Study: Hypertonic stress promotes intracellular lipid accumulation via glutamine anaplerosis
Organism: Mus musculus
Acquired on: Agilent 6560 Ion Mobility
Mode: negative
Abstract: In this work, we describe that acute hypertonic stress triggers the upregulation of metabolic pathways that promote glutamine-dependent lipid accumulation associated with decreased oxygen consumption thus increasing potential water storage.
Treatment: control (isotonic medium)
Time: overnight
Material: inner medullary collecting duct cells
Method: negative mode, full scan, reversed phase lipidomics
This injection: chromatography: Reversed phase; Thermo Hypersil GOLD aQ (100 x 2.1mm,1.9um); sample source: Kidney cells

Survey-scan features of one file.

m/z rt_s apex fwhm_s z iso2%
309.000 82 1.1e4 29 - -
241.007 82 9.6e3 37 - -
420.250 83 9.4e3 9 - -
315.196 84 2.3e4 8 1 -
276.996 84 9.0e3 32 - -
271.206 85 8.7e3 5 - -
319.004 85 8.1e3 27 - -
209.154 85 8.0e3 8 - -
433.013 85 7.8e3 28 - -
391.005 85 7.8e3 30 - -
194.989 86 9.6e3 39 - -
405.015 86 8.8e3 30 - -
176.998 86 8.7e3 41 - -
369.007 86 8.1e3 19 - -
283.111 87 2.1e4 6 - -
315.139 87 1.2e4 8 - -
369.002 87 8.1e3 16 - -
209.003 87 7.8e3 39 - -
341.005 88 1.2e4 33 - -
373.012 88 1.2e4 20 - -
309.170 88 1.1e4 9 - -
242.989 88 9.7e3 24 - -
286.997 88 8.9e3 16 - -
401.009 88 8.7e3 29 - -
455.014 88 8.1e3 28 - -
273.010 88 7.9e3 17 - -
259.001 89 1.3e4 35 - -
226.996 89 1.1e4 39 - -
236.998 89 8.8e3 36 - -
291.007 90 1.3e4 35 - -
307.003 90 9.9e3 29 - -
276.993 90 8.2e3 9 - -
239.129 92 9.7e3 10 - -
195.139 93 1.7e4 9 - -
273.011 94 7.8e3 15 - -
162.983 95 7.8e3 41 - -
478.302 105 9.9e3 19 1 -
279.196 110 1.1e4 16 1 -
130.966 117 1.6e4 44 - -
174.956 117 1.4e4 46 - -
180.974 125 1.0e4 39 - -
180.989 167 8.7e3 69 - -
276.994 171 8.5e3 15 - -
204.991 178 1.0e4 68 - -
230.988 178 8.4e3 64 - -
241.008 180 8.7e3 31 - -
478.302 181 1.1e4 26 - -
242.989 184 1.2e4 36 - -
387.019 184 9.9e3 20 - -
279.196 186 1.1e4 37 1 -
269.001 186 1.0e4 25 - -
254.991 187 1.1e4 8 - -
254.987 188 1.0e4 28 - -
286.998 189 1.3e4 55 - -
232.985 191 7.8e3 34 - -
339.006 192 1.4e4 55 - -
262.993 193 9.0e3 28 - -
391.004 194 1.4e4 51 - -
294.999 194 8.8e3 48 - -
337.004 195 9.2e3 9 - -
224.998 195 8.3e3 68 - -
522.328 195 8.2e3 20 1 -
365.010 196 9.6e3 59 - -
487.018 197 1.4e4 48 1 -
441.009 197 1.1e4 48 - -
264.995 197 1.1e4 14 - -
289.007 197 1.1e4 55 - -
280.997 197 1.1e4 38 - -
229.144 197 1.0e4 25 - -
247.000 197 9.7e3 59 - -
273.015 197 9.5e3 10 - -
272.996 197 9.5e3 10 - -
465.016 198 1.4e4 49 - -
505.016 198 1.3e4 45 - -
469.018 198 1.2e4 49 1 -
324.999 198 1.2e4 50 - -
415.014 198 1.2e4 54 - -
301.004 198 1.2e4 62 - -
399.011 198 1.2e4 48 - -
367.007 198 1.1e4 48 - -
313.004 198 1.0e4 53 - -
241.005 198 9.5e3 24 - -
274.997 198 9.3e3 55 - -
292.997 198 8.0e3 48 - -
523.023 198 7.9e3 16 - -
455.013 199 1.4e4 47 - -
309.000 199 1.4e4 143 - -
497.019 199 1.3e4 44 1 -
421.011 199 1.1e4 52 - -
269.001 199 1.0e4 24 - -
283.001 199 9.5e3 34 - -
359.001 200 1.2e4 58 - -
363.007 200 1.2e4 50 - -
387.013 200 1.1e4 50 - -
299.000 200 1.0e4 55 - -
483.016 201 1.3e4 45 - -
355.012 201 1.3e4 63 - -
451.013 201 1.2e4 51 - -
395.008 201 1.1e4 47 - -
317.003 201 1.1e4 58 - -
501.021 201 1.1e4 28 - -
331.003 201 1.1e4 55 - -
304.997 201 1.0e4 23 - -
263.000 201 9.7e3 33 - -
409.006 201 9.5e3 39 - -
244.996 201 8.7e3 18 - -
231.004 201 8.2e3 65 - -
337.027 201 8.1e3 10 - -
305.020 201 7.9e3 23 - -
413.010 202 1.3e4 48 - -
473.011 202 1.3e4 42 - -
435.012 202 1.3e4 50 - -
537.019 202 1.2e4 43 - -
353.007 202 1.1e4 39 - -
276.996 202 1.1e4 124 - -
371.008 202 1.1e4 53 - -
321.007 202 1.1e4 59 - -
335.003 202 1.1e4 57 - -
297.000 202 1.0e4 55 - -
345.006 202 9.9e3 52 - -
471.012 202 9.8e3 8 - -
329.004 202 9.4e3 52 - -
349.006 202 9.3e3 59 - -
319.002 203 1.5e4 58 - -
515.019 203 1.3e4 44 - -
551.026 203 1.2e4 20 - -
447.017 203 1.1e4 51 - -
445.014 203 1.1e4 52 - -
485.016 203 1.1e4 43 - -
427.013 203 9.5e3 51 - -
266.988 203 8.1e3 22 - -
401.008 204 1.4e4 48 - -
383.011 204 1.3e4 54 - -
389.007 204 1.2e4 47 - -
337.003 204 1.0e4 14 - -
511.021 204 1.0e4 47 - -
375.003 204 1.0e4 24 - -
343.004 204 9.5e3 49 - -
279.002 204 9.1e3 35 - -
327.001 204 9.0e3 59 - -
298.156 204 8.3e3 19 - -
357.002 205 1.5e4 51 - -
369.003 205 1.3e4 52 - -
601.027 205 1.2e4 40 - -
467.014 205 1.2e4 48 - -
381.008 205 1.1e4 53 - -
581.024 205 1.1e4 39 1 -
425.010 205 1.1e4 42 - -
591.027 205 1.1e4 42 1 92
285.000 205 9.6e3 54 - -
519.021 206 1.3e4 44 - -
449.014 206 1.2e4 49 - -
243.160 206 1.1e4 19 - -
555.020 206 1.1e4 41 - -
503.017 206 1.1e4 42 - -
675.035 206 1.1e4 42 - -
377.006 206 1.0e4 43 - -
541.024 206 1.0e4 38 - -
273.008 206 9.4e3 11 - -
407.007 207 1.0e4 48 - -
303.001 207 8.5e3 28 - -
477.017 208 1.2e4 43 - -
403.011 208 1.2e4 49 - -
587.024 209 1.1e4 36 - -
599.025 209 1.1e4 44 - -
461.016 209 1.0e4 50 - -
561.027 210 1.2e4 45 - -
479.017 210 1.1e4 16 - -
361.008 210 1.0e4 47 - -
493.019 210 1.0e4 41 - -
475.016 210 9.7e3 33 - -
803.045 210 8.2e3 42 1 -
531.020 211 1.2e4 40 - -
419.011 211 1.1e4 51 - -
333.008 211 1.1e4 63 - -
549.021 211 1.1e4 40 - -
457.013 211 1.1e4 45 - -
767.045 211 9.3e3 40 - -
761.041 211 8.3e3 43 - -
565.024 212 1.2e4 41 - -
623.030 212 1.1e4 42 - -
611.029 212 1.1e4 41 - -
627.030 212 1.1e4 41 - -
633.030 212 1.1e4 37 - -
463.016 212 1.1e4 49 - -
615.028 212 1.0e4 40 - -
647.031 212 1.0e4 37 - -
585.023 212 9.6e3 31 - -
305.003 212 9.2e3 8 - -
547.023 213 1.3e4 42 - -
569.023 213 1.2e4 39 - -
499.017 213 1.2e4 43 - -
661.032 213 1.2e4 37 - -
417.010 213 1.1e4 52 - -
551.022 213 1.1e4 30 - -
431.012 213 1.1e4 46 - -
453.013 213 1.1e4 47 - -
513.020 213 1.1e4 49 - -
709.036 213 1.1e4 37 - -
679.033 213 1.0e4 38 1 88
621.030 213 1.0e4 42 - -
521.018 213 1.0e4 44 - -
729.038 213 1.0e4 41 - -
543.024 213 9.9e3 46 - -
701.036 213 9.8e3 37 - -
492.318 213 9.6e3 14 - -
783.044 213 9.5e3 39 - -
697.036 213 9.4e3 45 - -
741.039 213 9.3e3 43 - -
751.042 213 8.9e3 41 - -
763.042 213 8.0e3 38 - -
529.023 214 1.3e4 47 - -
577.025 214 1.2e4 42 - -
535.019 214 1.1e4 38 - -
693.035 214 1.1e4 36 1 -
597.026 214 1.1e4 42 - -
631.028 214 1.0e4 41 - -
553.022 214 1.0e4 43 - -
491.016 214 1.0e4 45 - -
671.035 214 1.0e4 41 - -
264.995 214 9.9e3 19 - -
653.033 214 9.7e3 38 - -
557.024 214 9.7e3 44 - -
639.033 214 9.7e3 43 - -
637.029 214 9.4e3 43 - -
539.023 214 9.4e3 44 - -
635.031 214 9.1e3 41 - -
254.988 214 9.0e3 19 - -
785.046 214 8.9e3 38 - -
765.042 214 8.8e3 41 - -
699.035 214 8.3e3 42 - -
843.048 214 7.8e3 42 1 -
805.044 214 7.8e3 42 - -
471.014 215 1.2e4 41 - -
619.027 215 1.2e4 38 - -
533.021 215 1.1e4 43 - -
439.011 215 1.1e4 44 - -
443.014 215 1.1e4 52 - -
685.037 215 1.1e4 37 - -
495.018 215 1.1e4 44 - -
489.016 215 1.0e4 44 - -
567.022 215 1.0e4 40 - -
609.028 215 1.0e4 35 - -
689.036 215 9.8e3 39 - -
739.040 215 9.7e3 43 - -
719.038 215 9.7e3 42 - -
669.033 215 9.6e3 39 - -
573.025 215 9.5e3 42 - -
507.019 215 9.4e3 46 - -
723.038 215 9.2e3 44 - -
773.041 215 8.9e3 42 - -
347.004 215 8.9e3 47 - -
787.044 215 8.7e3 43 - -
795.045 215 8.5e3 45 1 -
779.043 215 8.4e3 39 - -
799.046 215 7.9e3 47 - -
563.023 216 1.2e4 38 - -
651.030 216 1.1e4 34 - -
429.012 216 1.1e4 38 - -
677.033 216 1.1e4 41 - -
479.019 216 1.0e4 52 - -
411.011 216 9.8e3 53 - -
605.027 216 9.7e3 38 - -
393.009 216 9.5e3 46 - -
753.043 216 9.2e3 38 - -
242.991 216 9.1e3 14 - -
737.040 216 9.0e3 40 - -
745.039 216 8.7e3 41 - -
819.047 216 8.1e3 43 - -
629.029 217 1.2e4 38 - -
397.011 217 1.1e4 54 - -
645.030 217 1.1e4 38 - -
715.039 217 1.0e4 22 - -
525.022 217 1.0e4 41 - -
663.031 217 1.0e4 38 1 -
304.998 217 9.9e3 14 - -
695.034 217 9.9e3 35 - -
673.035 217 9.5e3 39 - -
459.014 217 9.5e3 45 - -
667.035 217 8.3e3 44 - -
749.043 217 8.0e3 48 - -
841.048 217 7.8e3 36 - -
257.176 218 1.4e4 12 - -
641.032 218 9.9e3 42 - -
603.027 218 9.7e3 35 - -
829.047 218 7.9e3 43 - -
797.044 218 7.9e3 45 - -
379.007 219 1.1e4 48 - -
617.027 219 1.0e4 39 - -
575.027 219 9.4e3 45 - -
665.034 220 1.1e4 38 - -
807.046 220 9.3e3 34 - -
571.025 220 9.2e3 41 - -
337.007 220 8.3e3 8 - -
295.228 221 1.4e4 14 - -
309.173 221 8.2e3 14 - -
353.004 222 9.4e3 24 - -
791.044 222 9.1e3 39 - -
593.274 222 8.3e3 15 - -
657.035 223 1.0e4 41 - -
337.001 224 8.6e3 8 - -
586.315 225 8.8e3 14 - -
541.020 225 8.4e3 14 - -
194.082 226 1.3e4 6 - -
242.988 226 8.8e3 10 - -
269.003 226 8.7e3 32 - -
421.187 227 8.3e3 72 - -
271.191 228 1.4e4 11 - -
113.061 229 1.1e4 49 - -
959.597 232 1.1e4 11 1 -
161.045 233 2.0e4 14 - -
173.045 233 1.9e4 16 - -
174.956 233 1.4e4 20 - -
215.092 233 9.8e3 32 - -
231.087 233 9.6e3 20 - -
176.998 234 1.3e4 30 - -
620.400 235 9.0e3 15 1 -
145.050 236 2.3e4 14 - -
144.992 236 2.2e4 23 - -
556.329 236 1.2e4 14 1 -
606.385 236 1.1e4 12 1 -
1382.998 236 1.1e4 11 1 43
648.397 236 8.8e3 14 - -
618.385 236 8.8e3 15 - -
676.426 236 7.7e3 15 - -
162.983 237 1.2e4 30 - -
620.292 237 1.1e4 15 - -
245.102 237 9.0e3 18 - -
550.358 237 8.0e3 12 - -
575.324 238 2.4e4 18 1 -
159.066 238 1.1e4 15 - -
273.015 238 9.6e3 26 - -
187.061 238 8.8e3 16 - -
481.257 239 1.4e4 15 1 -
528.274 239 1.2e4 16 1 -
241.008 239 1.1e4 171 - -
929.649 239 8.4e3 19 1 -
185.028 239 7.8e3 36 - -
452.277 240 1.3e4 15 1 -
562.316 241 1.2e4 20 1 -
285.207 242 1.6e4 14 - -
912.600 242 8.0e3 16 - -
265.148 243 1.2e4 11 - -
297.153 244 1.2e4 12 - -
424.247 244 8.4e3 10 - -
985.612 245 2.0e4 15 1 27
911.597 245 1.5e4 15 - -
321.243 245 1.3e4 16 - -
1049.664 245 7.7e3 10 1 -
578.354 247 8.2e3 10 - -
552.308 248 8.7e3 14 - -
566.312 250 9.6e3 15 1 -
295.228 251 2.0e4 16 - -
297.243 253 1.8e4 21 - -
327.184 253 1.6e4 15 - -
961.612 254 1.5e4 23 1 -
389.256 254 1.3e4 11 - -
993.593 255 9.3e3 12 1 -
299.258 255 8.3e3 21 - -
616.328 256 1.2e4 13 1 -
1025.563 256 8.2e3 13 1 -
299.222 258 1.3e4 13 - -
323.008 261 9.2e3 10 - -
369.002 261 8.9e3 46 - -
528.300 263 1.8e4 17 1 -
347.259 263 1.1e4 13 - -
312.172 263 8.1e3 13 - -
284.223 263 7.7e3 8 - -
1001.563 264 1.6e4 10 1 -
568.266 265 1.4e4 18 1 -
499.323 266 8.1e3 10 - -
504.310 267 1.3e4 24 1 -
409.237 267 1.2e4 10 - -
466.294 267 9.8e3 10 - -
327.253 268 8.5e3 19 - -
465.015 270 7.7e3 22 - -
571.289 272 1.6e4 12 1 -
349.007 275 7.7e3 31 - -
488.278 276 1.4e4 18 - -
534.327 276 1.0e4 12 - -
273.010 276 8.0e3 37 - -
552.330 277 2.3e4 14 1 -
488.322 277 1.6e4 10 - -
269.212 277 9.1e3 22 - -
559.374 278 9.0e3 11 - -
325.001 278 7.7e3 63 - -
313.238 280 1.0e4 15 - -
303.005 280 7.8e3 13 - -
317.003 281 8.3e3 78 - -
506.289 283 1.0e4 8 - -
336.998 284 7.9e3 12 - -
650.403 286 1.0e4 11 1 -
464.279 288 1.1e4 24 1 -
333.009 288 8.4e3 56 - -
296.997 288 8.0e3 5 - -
286.998 292 9.5e3 38 - -
289.007 292 9.2e3 123 - -
359.002 292 8.8e3 32 - -
299.002 293 8.3e3 15 - -
488.359 294 8.3e3 13 - -
